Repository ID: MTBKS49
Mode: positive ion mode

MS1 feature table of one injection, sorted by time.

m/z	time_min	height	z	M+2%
796.528	14.22	1.3e2	-	-
920.523	14.22	7.3e1	-	-
488.229	14.22	5.8e1	-	-
519.403	14.22	5.3e1	-	-
433.266	14.23	7.4e1	1	-
1403.729	14.23	6.7e1	1	-
571.475	14.24	8.4e1	-	-
585.221	14.24	7.1e1	-	-
582.409	14.24	6.4e1	-	-
184.987	14.24	5.9e1	-	-
824.573	14.24	5.3e1	-	-
317.215	14.25	6.9e1	-	-
1055.387	14.25	4.6e1	1	-
761.494	14.26	5.1e1	-	-
355.286	14.27	6.4e1	-	-
645.413	14.27	5.2e1	-	-
640.297	14.27	4.9e1	-	-
363.155	14.27	4.6e1	-	-
607.113	14.28	6.7e1	1	-
665.402	14.28	5.2e1	-	-
571.482	14.28	7.1e1	-	-
533.347	14.28	5.8e1	-	-
991.556	14.29	6.9e1	-	-
555.172	14.30	4.6e1	-	-
544.193	14.32	5.9e1	-	-
245.227	14.33	6.4e1	-	-
687.288	14.33	6.3e1	-	-
466.297	14.34	4.6e1	-	-
743.480	14.34	4.5e1	-	-
880.543	14.36	5.8e1	-	-
533.351	14.36	5.3e1	-	-
689.296	14.36	5.2e1	-	-
269.177	14.37	8.1e1	-	-
403.155	14.37	4.6e1	-	-
669.263	14.37	4.5e1	-	-
495.330	14.38	7.1e1	-	-
687.276	14.38	6.6e1	-	-
707.459	14.38	6.0e1	-	-
313.272	14.38	4.8e1	-	-
615.421	14.39	9.3e1	-	-
659.265	14.39	5.2e1	-	-
481.309	14.39	4.5e1	-	-
229.144	14.40	6.5e1	-	-
652.262	14.41	5.3e1	-	-
658.299	14.41	4.7e1	-	-
607.117	14.43	7.3e1	-	-
649.422	14.43	5.4e1	-	-
672.294	14.44	8.0e1	1	24
509.187	14.44	6.2e1	-	-
573.490	14.44	5.7e1	-	-
585.227	14.44	6.4e1	-	-
598.495	14.44	5.5e1	-	-
533.340	14.44	4.6e1	-	-
639.288	14.47	1.3e2	-	-
625.459	14.47	5.4e1	1	-
606.128	14.47	4.9e1	-	-
149.025	14.48	8.2e1	-	-
920.521	14.49	7.9e1	-	-
989.560	14.49	7.0e1	-	-
703.284	14.49	5.8e1	-	-
184.987	14.49	5.3e1	-	-
707.476	14.49	4.7e1	-	-
670.278	14.50	5.7e1	-	-
669.271	14.50	5.0e1	-	-
685.288	14.50	4.7e1	-	-
549.336	14.50	4.5e1	-	-
636.265	14.51	1.4e2	-	-
571.475	14.51	8.8e1	-	-
593.281	14.51	6.6e1	-	-
363.152	14.51	5.9e1	-	-
607.294	14.51	5.3e1	-	-
687.289	14.52	7.3e1	-	-
555.167	14.53	6.0e1	-	-
1401.731	14.53	5.8e1	-	-
808.517	14.53	5.1e1	-	-
659.262	14.54	1.2e2	-	-
794.516	14.54	1.1e2	-	-
673.283	14.54	5.7e1	-	-
477.225	14.54	4.6e1	-	-
256.265	14.55	1.6e2	1	-
815.452	14.55	7.2e1	-	-
759.482	14.55	7.1e1	-	-
619.421	14.55	5.4e1	-	-
640.290	14.55	7.4e1	-	-
659.267	14.57	1.1e2	-	-
528.319	14.57	4.7e1	-	-
817.469	14.58	7.5e1	-	-
795.518	14.58	6.6e1	-	-
508.194	14.58	6.3e1	-	-
585.221	14.58	6.0e1	-	-
601.429	14.59	1.9e2	1	-
597.422	14.59	1.8e2	-	-
633.421	14.59	1.5e2	1	-
583.421	14.59	1.3e2	-	-
584.428	14.59	8.7e1	1	-
784.489	14.59	7.6e1	-	-
625.451	14.59	6.2e1	-	-
143.959	14.59	5.8e1	-	-
742.298	14.59	5.6e1	-	-
383.257	14.59	5.3e1	-	-
381.247	14.59	5.2e1	-	-
802.491	14.60	7.0e1	-	-
383.262	14.60	5.6e1	-	-
572.468	14.60	5.2e1	-	-
687.306	14.60	4.9e1	-	-
705.447	14.60	4.8e1	-	-
790.358	14.60	1.2e2	1	-
657.448	14.60	5.1e1	-	-
649.420	14.61	6.9e1	-	-
269.182	14.61	6.2e1	-	-
573.489	14.61	5.4e1	-	-
829.513	14.62	7.3e1	-	-
639.414	14.62	5.3e1	-	-
920.526	14.63	8.9e1	-	-
581.405	14.63	7.3e1	-	-
509.190	14.63	5.2e1	-	-
595.477	14.63	5.0e1	-	-
656.438	14.64	7.9e1	-	-
244.955	14.64	6.7e1	-	-
742.305	14.64	5.7e1	-	-
957.467	14.64	4.8e1	-	-
519.402	14.64	4.8e1	-	-
643.284	14.65	1.4e2	1	-
632.402	14.65	7.3e1	-	-
802.480	14.65	6.2e1	-	-
363.150	14.65	4.8e1	-	-
563.275	14.66	7.5e1	-	-
451.280	14.66	7.1e1	-	-
528.309	14.66	5.4e1	-	-
481.310	14.66	4.7e1	-	-
796.525	14.66	6.3e1	1	-
711.513	14.66	6.0e1	-	-
293.232	14.66	5.6e1	-	-
625.460	14.66	4.9e1	-	-
264.540	14.67	1.2e2	-	-
631.404	14.67	9.7e1	-	-
245.223	14.67	6.0e1	-	-
607.303	14.67	4.8e1	-	-
541.391	14.68	1.6e2	1	-
262.846	14.68	1.5e2	-	-
627.290	14.68	1.4e2	-	-
755.458	14.68	5.0e1	-	-
541.396	14.69	1.6e2	1	-
710.509	14.69	1.2e2	-	-
559.402	14.69	1.1e2	1	-
264.868	14.69	8.7e1	-	-
433.267	14.69	6.7e1	-	-
766.503	14.69	5.7e1	-	-
609.282	14.69	4.8e1	-	-
557.168	14.69	4.8e1	-	-
494.328	14.70	1.9e2	1	-
880.533	14.70	6.6e1	-	-
829.498	14.70	6.3e1	-	-
550.361	14.70	4.8e1	-	-
222.185	14.71	2.1e2	-	-
292.231	14.71	2.0e2	1	-
919.519	14.71	1.8e2	-	-
310.243	14.71	1.4e2	-	-
899.542	14.71	1.2e2	1	-
738.494	14.71	8.3e1	-	-
989.557	14.71	6.9e1	1	-
739.479	14.71	6.1e1	-	-
628.292	14.71	6.0e1	-	-
644.277	14.71	5.8e1	-	-
328.253	14.71	5.8e1	-	-
264.741	14.71	1.9e2	3	-
264.199	14.71	1.6e2	-	-
264.544	14.71	1.4e2	-	-
263.963	14.71	9.3e1	-	-
626.282	14.71	8.4e1	-	-
542.395	14.71	6.7e1	-	-
269.184	14.72	6.1e1	-	-
752.500	14.72	4.8e1	1	-
726.509	14.72	4.6e1	-	-
278.252	14.73	1.4e2	1	-
822.537	14.73	5.1e1	1	-
262.061	14.74	5.7e1	-	-
244.953	14.74	5.6e1	-	-
1053.377	14.74	5.1e1	-	-
794.518	14.75	1.2e2	-	-
245.219	14.76	6.1e1	-	-
657.305	14.76	5.4e1	-	-
765.471	14.76	4.8e1	-	-
815.447	14.77	7.0e1	-	-
265.262	14.77	8.3e1	-	-
641.312	14.77	8.1e1	-	-
673.291	14.77	4.7e1	-	-
555.174	14.78	5.9e1	-	-
687.307	14.79	1.1e2	1	-
601.417	14.79	7.6e1	-	-
795.525	14.79	6.0e1	-	-
659.298	14.80	1.0e2	1	-
403.155	14.80	5.6e1	-	-
675.304	14.80	4.6e1	-	-
472.256	14.81	2.0e2	-	-
270.282	14.81	1.1e2	-	-
685.295	14.81	1.0e2	-	-
598.491	14.81	8.2e1	-	-
618.434	14.81	6.1e1	-	-
707.468	14.81	6.0e1	-	-
383.263	14.81	5.2e1	-	-
451.281	14.81	5.0e1	-	-
703.307	14.82	6.4e1	-	-
730.538	14.82	5.9e1	-	-
777.454	14.82	5.4e1	-	-
803.475	14.82	5.3e1	-	-
555.170	14.82	4.9e1	-	-
801.473	14.82	1.3e2	-	-
339.285	14.82	7.8e1	-	-
745.494	14.83	1.6e2	1	-
270.279	14.83	1.1e2	-	-
229.145	14.83	6.6e1	-	-
991.542	14.83	4.7e1	-	-
787.489	14.84	8.0e1	1	-
313.275	14.84	7.6e1	-	-
727.493	14.84	7.2e1	-	-
533.335	14.84	5.7e1	-	-
269.177	14.85	6.4e1	-	-
732.569	14.85	5.2e1	-	-
544.197	14.85	4.8e1	-	-
701.301	14.85	4.5e1	-	-
786.495	14.86	1.9e2	1	19
659.307	14.86	9.4e1	-	-
598.496	14.86	8.1e1	-	-
755.487	14.88	7.6e1	-	-
585.450	14.88	6.1e1	-	-
726.513	14.88	5.0e1	-	-
803.486	14.88	7.7e1	-	-
780.542	14.88	6.9e1	-	-
707.477	14.88	5.9e1	-	-
363.146	14.88	5.7e1	-	-
754.537	14.88	4.6e1	-	-
731.468	14.89	9.3e1	-	-
747.476	14.89	6.9e1	-	-
705.440	14.89	6.1e1	-	-
726.501	14.89	6.1e1	-	-
487.225	14.90	2.2e2	1	-
746.505	14.90	7.0e1	-	-
339.281	14.90	6.7e1	-	-
243.887	14.90	5.4e1	-	-
830.502	14.90	5.0e1	-	-
529.397	14.90	5.0e1	-	-
595.470	14.91	7.4e1	-	-
631.261	14.91	5.6e1	-	-
920.510	14.91	5.2e1	-	-
608.272	14.92	2.3e2	-	-
801.465	14.92	1.2e2	-	-
281.251	14.92	8.5e1	-	-
829.516	14.92	8.3e1	-	-
573.490	14.92	8.2e1	-	-
748.477	14.92	7.6e1	1	-
597.486	14.93	1.6e2	-	-
845.495	14.93	6.8e1	-	-
417.303	14.93	6.7e1	-	-
337.170	14.93	8.1e1	-	-
149.024	14.93	7.6e1	-	-
601.429	14.93	5.1e1	-	-
245.227	14.93	5.0e1	-	-
800.495	14.94	5.7e1	-	-
184.986	14.94	4.7e1	-	-
645.276	14.95	9.0e1	-	-
642.287	14.95	5.7e1	-	-
1092.527	14.96	8.7e1	1	-
658.281	14.96	7.2e1	-	-
680.206	14.96	5.3e1	-	-
1230.547	14.98	1.6e2	1	-
762.216	14.98	5.6e1	-	-
1298.475	14.98	5.1e1	1	51
618.441	14.98	4.8e1	-	-
657.284	14.99	1.5e2	-	-
691.269	14.99	1.2e2	-	-
1091.528	14.99	1.2e2	-	-
1069.542	14.99	2.2e2	1	23
1279.509	14.99	2.0e2	1	-
717.273	14.99	1.1e2	-	-
702.274	14.99	1.0e2	-	-
684.271	14.99	7.8e1	-	-
712.304	14.99	6.6e1	-	-
1293.546	14.99	5.3e1	-	-
1861.815	15.00	2.4e2	1	78
1229.548	15.00	2.2e2	-	-
686.267	15.00	2.1e2	-	-
726.286	15.00	1.9e2	-	-
699.275	15.00	1.9e2	1	-
615.409	15.00	1.6e2	-	-
1273.539	15.00	1.4e2	1	-
1289.540	15.00	1.1e2	1	95
1276.550	15.00	1.0e2	1	-
737.270	15.00	1.0e2	-	-
1307.541	15.00	9.7e1	-	-
693.277	15.00	7.5e1	-	-
1297.495	15.00	7.0e1	-	-
1272.532	15.00	6.4e1	-	-
744.294	15.00	5.9e1	-	-
662.292	15.00	5.5e1	-	-
1315.568	15.00	4.6e1	-	-
1259.554	15.01	2.3e2	1	-
721.282	15.01	1.7e2	-	-
112.017	15.01	1.5e2	-	-
1255.526	15.01	1.4e2	1	-
640.289	15.01	1.3e2	-	-
682.270	15.01	1.1e2	-	-
681.265	15.01	1.0e2	-	-
735.271	15.01	9.3e1	-	-
143.962	15.01	7.0e1	-	-
111.522	15.01	5.1e1	-	-
1311.532	15.01	4.8e1	1	-
651.257	15.02	2.2e2	-	-
626.076	15.02	2.1e2	-	-
708.276	15.02	2.1e2	1	-
715.269	15.02	1.2e2	1	-
727.175	15.02	7.9e1	1	-
661.263	15.02	7.7e1	-	-
1347.448	15.02	7.7e1	1	-
729.184	15.02	7.6e1	-	-
719.266	15.03	2.1e2	1	-
710.289	15.03	1.4e2	1	-
616.424	15.03	1.1e2	-	-
742.288	15.03	1.0e2	-	-
697.283	15.03	8.8e1	1	-
138.981	15.03	7.9e1	-	-
1347.469	15.03	7.0e1	1	-
627.813	15.03	5.5e1	-	-
763.207	15.03	5.5e1	-	-
701.275	15.04	2.1e2	-	-
1246.546	15.04	2.0e2	-	-
1275.553	15.04	1.3e2	-	-
676.260	15.04	1.0e2	-	-
626.588	15.04	1.0e2	-	-
692.279	15.04	1.0e2	-	-
742.275	15.04	9.2e1	-	-
1243.061	15.04	9.1e1	-	-
722.285	15.04	7.3e1	-	-
696.304	15.04	7.0e1	-	-
971.622	15.04	4.9e1	-	-
740.299	15.04	4.9e1	-	-
758.285	15.04	4.7e1	-	-
736.259	15.04	4.6e1	-	-
667.274	15.04	1.6e2	-	-
690.291	15.04	1.6e2	-	-
683.274	15.04	1.2e2	-	-
1246.820	15.04	9.7e1	-	-
720.265	15.04	9.2e1	-	-
1350.467	15.04	6.6e1	1	-
1271.536	15.04	6.6e1	-	-
1308.554	15.04	6.6e1	-	-
723.274	15.04	4.6e1	-	-
1261.572	15.04	4.6e1	-	-
727.284	15.05	9.7e1	-	-
624.911	15.05	8.2e1	-	-
733.281	15.05	6.2e1	-	-
1573.853	15.05	5.7e1	1	-
753.273	15.05	5.3e1	-	-
628.018	15.05	4.7e1	-	-
615.416	15.06	1.8e2	-	-
622.547	15.06	1.6e2	-	-
623.725	15.06	1.4e2	-	-
737.280	15.06	9.4e1	-	-
800.482	15.06	8.0e1	-	-
743.273	15.06	7.5e1	-	-
697.274	15.06	6.9e1	-	-
716.283	15.06	5.8e1	-	-
678.311	15.06	5.7e1	-	-
712.310	15.06	5.7e1	-	-
1573.882	15.06	5.5e1	1	-
668.272	15.07	1.4e2	-	-
115.966	15.07	1.3e2	-	-
1383.768	15.07	1.0e2	-	-
735.258	15.07	8.5e1	-	-
728.298	15.07	6.2e1	-	-
117.962	15.07	5.5e1	-	-
628.508	15.07	5.4e1	-	-
690.298	15.08	1.5e2	-	-
665.275	15.08	1.0e2	1	-
1384.790	15.08	7.4e1	-	-
1249.596	15.08	5.4e1	-	-
863.574	15.10	4.9e1	-	-
978.592	15.10	4.8e1	-	-
565.427	15.10	6.5e1	-	-
815.429	15.10	6.5e1	-	-
601.426	15.10	5.8e1	-	-
631.407	15.10	5.0e1	-	-
991.552	15.11	2.4e2	1	-
799.469	15.11	2.0e2	1	-
970.620	15.11	1.8e2	1	-
496.246	15.11	1.1e2	2	-
402.201	15.11	8.6e1	-	-
716.547	15.11	5.4e1	-	-
903.465	15.11	4.7e1	-	-
808.559	15.12	1.8e2	1	35
869.426	15.12	9.4e1	-	-
529.395	15.12	7.1e1	-	-
949.527	15.12	7.1e1	-	-
819.443	15.12	5.7e1	-	-
503.344	15.12	5.7e1	-	-
817.459	15.12	5.6e1	-	-
887.482	15.12	5.3e1	-	-
935.580	15.12	5.3e1	1	-
755.515	15.13	1.9e2	1	-
808.566	15.13	1.7e2	1	37
